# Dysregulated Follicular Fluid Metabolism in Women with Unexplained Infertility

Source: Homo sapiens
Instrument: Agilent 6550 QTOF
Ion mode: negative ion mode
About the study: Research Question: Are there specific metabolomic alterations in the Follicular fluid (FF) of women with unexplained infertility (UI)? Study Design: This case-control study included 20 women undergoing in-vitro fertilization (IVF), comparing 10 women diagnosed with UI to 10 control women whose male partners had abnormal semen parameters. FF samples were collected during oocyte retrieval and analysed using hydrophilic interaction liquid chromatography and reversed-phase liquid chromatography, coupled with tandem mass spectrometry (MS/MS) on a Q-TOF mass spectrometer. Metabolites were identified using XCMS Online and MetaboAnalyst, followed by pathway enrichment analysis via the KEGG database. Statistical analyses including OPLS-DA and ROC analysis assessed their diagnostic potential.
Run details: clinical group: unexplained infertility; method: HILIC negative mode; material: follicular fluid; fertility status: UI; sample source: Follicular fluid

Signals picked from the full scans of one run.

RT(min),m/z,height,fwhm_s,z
15.55,356.9866,5.1e2,52,-
15.55,180.0270,4.0e2,14,-
15.55,544.2071,2.7e2,12,-
15.57,193.0483,1.3e3,119,-
15.57,297.0782,7.4e2,43,-
15.57,129.0161,7.1e2,130,-
15.57,311.1638,6.3e2,63,-
15.57,205.0310,5.9e2,14,-
15.57,424.0878,4.9e2,26,-
15.57,273.0292,4.7e2,20,-
15.57,661.3187,3.5e2,23,-
15.58,171.0145,7.7e2,29,-
15.58,203.0486,5.3e2,12,-
15.58,383.1760,5.0e2,79,-
15.58,196.0297,4.6e2,12,-
15.58,504.1973,3.8e2,12,-
15.60,174.8345,1.7e3,396,-
15.60,431.1219,8.2e2,44,-
15.60,255.0136,6.2e2,27,-
15.60,432.1292,5.9e2,46,-
15.60,314.1414,5.3e2,78,-
15.60,516.2127,4.3e2,21,-
15.66,370.1114,5.1e2,30,-
15.66,299.0234,4.6e2,23,-
15.66,109.0268,3.4e2,48,-
15.66,136.0347,3.1e2,20,-
15.70,334.1379,5.5e2,139,-
15.70,236.1013,5.3e2,23,-
15.70,268.0799,5.3e2,106,-
15.70,387.0967,4.7e2,38,-
15.70,400.9948,4.2e2,31,-
15.70,130.9629,4.0e2,34,-
15.70,113.0209,3.0e2,18,-
15.75,215.0247,8.5e2,24,-
15.75,196.9908,5.0e2,18,-
15.75,261.8058,4.7e2,15,-
15.75,339.0265,4.3e2,35,-
15.75,376.0951,3.1e2,16,-
15.75,601.2393,3.0e2,13,-
15.76,442.0973,8.3e2,14,-
15.76,310.0882,7.1e2,23,-
15.76,488.1580,5.4e2,80,-
15.76,378.0866,5.2e2,95,-
15.76,177.9082,3.7e2,18,-
15.76,490.1556,3.5e2,47,-
15.76,158.9757,3.4e2,21,-
15.76,513.1693,3.1e2,21,-
15.78,333.1013,9.9e2,136,-
15.78,251.0297,9.7e2,26,-
15.78,369.0990,5.5e2,24,-
15.78,618.2937,3.8e2,102,-
15.80,419.1187,8.3e2,212,-
15.80,474.1642,6.3e2,46,-
15.80,396.0975,5.0e2,20,-
15.80,370.1132,4.9e2,48,-
15.80,419.0759,4.4e2,23,-
15.80,187.0200,4.3e2,31,-
15.80,501.0604,4.0e2,131,-
15.80,424.0849,3.9e2,21,-
15.80,574.2740,3.7e2,24,-
15.80,352.1104,3.7e2,19,-
15.80,405.0962,3.1e2,18,-
15.86,436.0657,6.8e2,12,-
15.86,317.0235,6.4e2,18,-
15.86,126.0186,5.9e2,23,-
15.86,524.5620,4.5e2,64,-
15.86,205.0273,4.2e2,14,-
15.86,188.0518,4.1e2,30,-
15.86,547.0682,3.4e2,15,-
15.86,154.8653,3.1e2,33,-
15.89,192.9585,5.8e2,57,-
15.89,442.0656,5.6e2,32,-
15.89,516.5600,4.6e2,77,-
15.89,292.0959,4.4e2,29,-
15.89,437.1995,4.3e2,20,-
15.94,170.8291,1.5e3,127,-
15.94,176.8318,6.8e2,203,-
15.94,237.0561,5.6e2,70,-
15.94,342.0197,4.4e2,48,-
15.94,233.0627,3.4e2,15,-
15.94,515.0527,3.0e2,21,-
15.96,192.0528,4.5e2,37,-
15.96,203.0522,4.3e2,18,-
15.96,708.0768,4.3e2,16,-
15.96,111.0422,3.5e2,55,-
15.96,320.0863,3.4e2,28,-
15.98,162.0376,7.1e2,58,-
15.98,205.0305,5.3e2,9,-
15.98,325.1794,4.5e2,20,-
15.98,545.2431,3.8e2,59,-
15.99,350.1163,9.1e2,151,-
15.99,318.0879,5.6e2,62,-
15.99,191.0159,5.3e2,8,-
15.99,233.9992,4.2e2,19,-
15.99,445.0686,3.9e2,7,-
15.99,369.0935,3.7e2,15,-
15.99,367.1112,3.4e2,20,-
16.05,361.0960,8.8e2,26,-
16.05,321.0703,8.0e2,153,-
16.05,174.0520,7.6e2,65,-
16.05,209.0248,4.8e2,23,-
16.05,129.0518,4.7e2,56,-
16.05,278.0624,4.4e2,11,-
16.05,396.0966,3.9e2,20,-
16.05,309.1668,3.8e2,17,-
16.09,220.1424,4.6e2,22,-
16.09,343.1033,4.4e2,47,-
16.09,295.0613,3.9e2,22,-
16.09,245.0367,3.2e2,20,-
16.14,267.0574,7.6e2,24,-
16.14,488.1633,6.7e2,15,-
16.14,118.8967,4.6e2,29,-
16.14,122.0222,3.9e2,24,-
16.14,405.1010,3.6e2,13,-
16.14,207.0302,3.5e2,41,-
16.14,376.0946,3.0e2,21,-
16.14,203.8278,2.9e2,13,-
16.15,309.0767,7.6e2,47,-
16.15,176.9450,7.2e2,46,-
16.15,460.1630,5.0e2,33,-
16.15,363.1341,5.0e2,56,-
16.15,171.0103,4.9e2,33,-
16.15,404.1352,4.6e2,28,-
16.15,397.1649,4.6e2,39,-
16.15,401.1208,3.9e2,18,-
16.15,332.0665,3.9e2,20,-
16.17,335.1218,6.4e2,46,-
16.17,263.1026,4.8e2,12,-
16.17,445.1759,4.0e2,46,-
16.19,529.2407,1.3e3,188,-
16.19,419.0695,4.7e2,25,-
16.19,356.9921,4.5e2,17,-
16.19,618.2958,3.8e2,19,-
16.19,187.0959,3.5e2,15,-
16.19,113.0208,3.3e2,22,-
16.25,255.0125,6.3e2,40,-
16.25,339.1168,3.3e2,26,-
16.25,109.0265,3.2e2,14,-
16.29,573.2640,1.5e3,231,1
16.29,351.0883,9.8e2,89,-
16.29,243.0563,5.3e2,26,-
16.29,433.0611,4.5e2,64,-
16.29,238.0497,4.4e2,34,-
16.33,193.0313,8.4e2,28,-
16.33,297.0783,7.9e2,25,-
16.33,530.2439,4.8e2,140,-
16.33,174.0096,4.7e2,48,-
16.33,173.0795,4.1e2,12,-
16.33,544.2108,3.6e2,31,-
16.33,126.0241,3.5e2,18,-
16.33,440.1146,2.8e2,15,-
16.33,411.0536,2.7e2,11,-
16.35,310.0896,6.8e2,29,-
16.35,257.9194,5.5e2,49,-
16.35,424.0873,4.1e2,16,-
16.35,232.9201,3.8e2,15,-
16.35,227.0987,3.8e2,16,-
16.37,331.0646,1.2e3,27,-
16.37,187.0214,6.2e2,23,-
16.37,306.0559,5.8e2,56,-
16.37,415.1040,5.2e2,59,-
16.37,328.0123,4.5e2,56,-
16.37,503.1698,4.1e2,16,-
16.37,270.0390,2.8e2,8,-
16.38,277.0474,7.8e2,127,-
16.38,401.1252,5.1e2,28,-
16.38,298.0296,4.9e2,24,-
16.38,221.0627,4.8e2,25,-
16.38,254.0182,4.5e2,29,-
16.38,314.1384,3.7e2,46,-
16.38,650.0693,3.6e2,13,-
16.45,516.2134,3.4e2,41,-
16.48,203.7954,4.5e2,34,-
16.48,323.0679,4.3e2,41,-
16.54,421.0916,6.7e2,85,-
16.54,198.9503,4.3e2,36,-
16.54,196.0282,4.2e2,12,-
16.56,431.1192,1.0e3,50,-
16.56,218.0618,8.3e2,183,-
16.56,138.0168,8.0e2,56,-
16.56,617.2883,6.7e2,20,-
16.56,267.0618,6.3e2,27,-
16.57,193.0436,1.1e3,29,-
16.57,379.0773,8.8e2,144,-
16.57,220.0594,7.8e2,173,-
16.57,473.1669,7.2e2,24,-
16.57,481.2206,6.9e2,171,-
16.64,577.3472,1.6e3,27,-
16.64,374.0808,1.5e3,203,-
16.64,811.3728,1.4e3,11,-
16.64,432.1306,6.9e2,63,-
16.64,153.0160,5.3e2,43,-
16.64,386.1442,4.7e2,38,-
16.68,383.1743,6.9e2,31,-
16.68,901.0349,5.6e2,10,-
16.68,365.0411,5.5e2,29,-
16.68,734.0223,5.3e2,14,-
16.72,687.4815,1.5e3,8,-
16.72,987.4895,1.5e3,8,-
16.72,402.1328,1.3e3,45,-
16.72,361.0954,1.3e3,45,-
16.72,473.0633,1.3e3,15,2
16.72,515.0540,1.2e3,18,-
16.72,168.0260,9.7e2,79,-
16.72,473.1711,9.1e2,126,-
16.72,495.2931,9.0e2,12,-
16.72,261.0507,8.7e2,160,-
16.72,501.1721,8.4e2,68,-
16.72,419.0757,7.7e2,27,-
16.72,396.2715,7.3e2,18,-
16.72,217.1027,6.4e2,104,-
16.73,155.8617,1.5e3,67,-
16.73,367.0748,1.4e3,33,-
16.73,518.0553,1.2e3,53,-
16.73,595.4394,1.2e3,9,-
16.73,698.5223,1.1e3,11,-
16.73,502.0662,8.4e2,20,-
16.73,360.0988,7.1e2,67,-
16.73,366.2432,6.9e2,17,-
16.77,471.3245,1.6e3,18,-
16.77,524.0588,1.5e3,47,2
16.77,443.2940,1.2e3,21,-
16.77,442.5649,1.2e3,65,-
16.77,507.3003,1.0e3,19,-
16.77,170.0142,9.2e2,91,-
16.77,369.0930,7.5e2,21,-
16.77,317.0212,6.6e2,39,-
16.83,436.0650,1.4e3,73,-
16.83,451.5700,1.4e3,49,-
16.83,696.4531,1.3e3,12,-
16.83,493.2857,1.2e3,15,-
16.83,287.0667,1.0e3,113,-
16.83,558.1928,8.7e2,103,-
16.87,527.3867,1.4e3,9,-
16.87,473.0561,1.3e3,10,-
16.87,443.0813,1.2e3,9,-
16.87,635.0396,1.2e3,41,-
16.87,398.2246,1.0e3,28,-
16.90,889.0350,1.7e3,16,-
16.90,969.0426,1.7e3,15,-
16.90,985.0477,1.7e3,21,1
16.90,919.0371,1.5e3,21,-
16.90,450.0609,1.5e3,56,2
16.90,781.0105,1.4e3,24,-
16.90,821.0250,1.4e3,26,-
16.90,875.0276,1.4e3,27,-
16.90,839.0214,1.4e3,21,-
16.90,831.0235,1.3e3,20,-
16.90,801.0294,1.2e3,18,-
16.90,761.0181,1.2e3,21,-
16.90,789.0203,1.2e3,21,-
16.90,803.0248,1.2e3,24,-
16.90,837.0248,1.2e3,21,-
16.90,515.0444,1.2e3,10,-
16.90,747.0124,1.1e3,21,-
16.90,741.0155,1.1e3,21,-
16.90,763.0186,1.1e3,26,-
16.90,767.0141,1.1e3,21,-
16.90,759.0161,1.1e3,30,-
16.90,717.0160,1.0e3,7,-
16.90,693.0135,9.9e2,43,-
16.90,697.0179,9.9e2,24,-
16.90,637.0207,9.8e2,13,-
16.90,713.0151,9.6e2,33,-
16.90,639.0094,8.6e2,23,-
16.90,685.0139,8.4e2,34,-
16.90,615.0136,8.3e2,20,-
16.90,655.0149,8.1e2,29,-
16.90,924.0393,8.0e2,7,-
16.90,735.4448,7.2e2,6,-
16.92,977.0444,1.7e3,21,-
16.92,929.0373,1.7e3,18,-
16.92,913.0380,1.7e3,19,-
16.92,897.0300,1.7e3,21,-
16.92,957.0379,1.7e3,24,-
16.92,793.0155,1.6e3,12,-
16.92,907.0299,1.6e3,12,-
16.92,708.5817,1.6e3,43,-
16.92,965.0443,1.6e3,21,1
16.92,865.0271,1.6e3,19,-
16.92,851.0247,1.6e3,15,-
16.92,905.0348,1.6e3,21,-
16.92,883.0283,1.6e3,21,-
16.92,909.0301,1.6e3,19,-
16.92,931.0386,1.6e3,19,-
16.92,873.0250,1.5e3,13,-
16.92,813.0169,1.5e3,24,-
16.92,889.0235,1.5e3,18,-
16.92,859.0276,1.5e3,13,-
16.92,847.0212,1.5e3,29,-
16.92,827.0252,1.5e3,24,-
16.92,863.0340,1.5e3,19,-
16.92,891.0314,1.4e3,21,-
16.92,867.0277,1.4e3,16,-
16.92,833.0205,1.4e3,13,-
16.92,895.0287,1.4e3,15,-
16.92,853.0246,1.4e3,27,-
16.92,807.0216,1.4e3,21,-
16.92,783.0144,1.4e3,19,-
16.92,835.0217,1.4e3,24,-
16.92,825.0250,1.4e3,26,-
16.92,733.0162,1.4e3,46,-
16.92,855.0262,1.3e3,22,-
16.92,787.0139,1.3e3,18,-
16.92,757.0185,1.3e3,23,-
16.92,841.0271,1.3e3,16,-
16.92,797.0206,1.3e3,21,-
16.92,809.0232,1.3e3,26,-
16.92,795.0189,1.3e3,23,-
16.92,745.0136,1.3e3,26,-
16.92,811.0255,1.2e3,27,-
16.92,823.0229,1.2e3,24,-
16.92,785.0160,1.2e3,23,-
16.92,775.0122,1.2e3,20,-
16.92,769.0163,1.2e3,16,-
16.92,695.0074,1.1e3,24,-
16.92,727.0174,1.1e3,24,-
16.92,743.0151,1.1e3,19,-
16.92,735.0161,1.1e3,32,-
16.92,739.0148,1.1e3,32,-
16.92,753.0182,1.1e3,18,-
16.92,450.0652,1.1e3,50,-
16.92,681.0048,1.1e3,30,-
16.92,516.5590,1.1e3,65,-
16.92,749.0107,1.0e3,21,-
16.92,689.0105,1.0e3,39,-
16.92,705.0121,1.0e3,12,-
16.92,679.0115,1.0e3,30,-
16.92,619.0092,9.4e2,9,-
16.92,488.1589,8.5e2,81,-
16.92,461.1582,7.7e2,74,-
16.92,625.0064,7.5e2,21,-
16.92,593.0067,7.4e2,24,-
16.92,607.0056,7.4e2,23,-
16.92,437.0675,6.8e2,32,-
16.94,981.0478,1.7e3,19,1
16.94,921.0323,1.7e3,22,-
16.94,869.0317,1.6e3,38,1
16.94,927.0308,1.6e3,12,-
16.94,877.0261,1.6e3,21,-
16.94,887.0305,1.6e3,13,-
16.94,945.0383,1.5e3,19,1
16.94,879.0296,1.5e3,19,-
16.94,885.0346,1.5e3,13,-
16.94,857.0275,1.5e3,27,-
16.94,819.0188,1.5e3,27,-
16.94,899.0361,1.5e3,23,-
16.94,893.0234,1.5e3,18,-
16.94,829.0239,1.5e3,24,-
16.94,843.0214,1.4e3,26,-
16.94,861.0245,1.4e3,12,-
16.94,845.0213,1.4e3,18,-
16.94,773.0200,1.3e3,30,-
16.94,805.0206,1.3e3,20,-
16.94,777.0171,1.3e3,19,-
16.94,815.0215,1.3e3,24,-
16.94,791.0202,1.3e3,24,-
16.94,765.0164,1.2e3,19,-
16.94,715.0162,1.2e3,30,-
16.94,669.0166,1.2e3,21,-
16.94,725.0128,1.2e3,26,-
16.94,817.0160,1.2e3,23,-
16.94,771.0193,1.1e3,33,-
16.94,779.0210,1.1e3,27,-
16.94,729.0137,1.1e3,15,-
16.94,721.0154,1.0e3,27,-
16.94,621.0026,9.7e2,9,-
16.94,699.0137,9.6e2,37,-
16.94,703.0127,9.6e2,35,-
16.94,673.0140,9.4e2,11,-
16.94,643.0016,9.4e2,13,-
16.94,641.0121,8.7e2,26,-
16.94,671.0089,8.5e2,23,-
16.94,516.0470,8.4e2,90,-
16.94,651.0185,8.0e2,26,-
16.94,665.0063,7.9e2,34,-
16.94,430.9728,7.8e2,15,-
16.94,629.0030,7.3e2,21,-
16.94,611.0109,7.3e2,26,-
16.99,901.0251,1.5e3,23,-
16.99,849.0286,1.3e3,24,-
16.99,751.0181,1.3e3,15,-
16.99,771.0086,1.3e3,18,-
16.99,701.0150,1.1e3,26,-
16.99,473.1708,1.1e3,47,-
16.99,755.0192,1.1e3,35,-
16.99,707.0145,1.0e3,15,-
16.99,669.0070,9.8e2,15,-
16.99,743.0278,9.3e2,26,-
16.99,445.0617,9.1e2,47,-
16.99,667.0058,8.5e2,10,-
16.99,379.0790,8.4e2,25,-
17.03,171.0136,1.1e3,97,-
17.03,515.5572,9.7e2,54,-
17.03,436.5663,9.4e2,54,-
17.03,661.0048,9.0e2,19,-
17.03,687.0068,8.0e2,21,-
17.03,335.1225,7.7e2,29,-
17.03,249.9703,7.6e2,43,-
17.03,356.9898,7.5e2,29,-
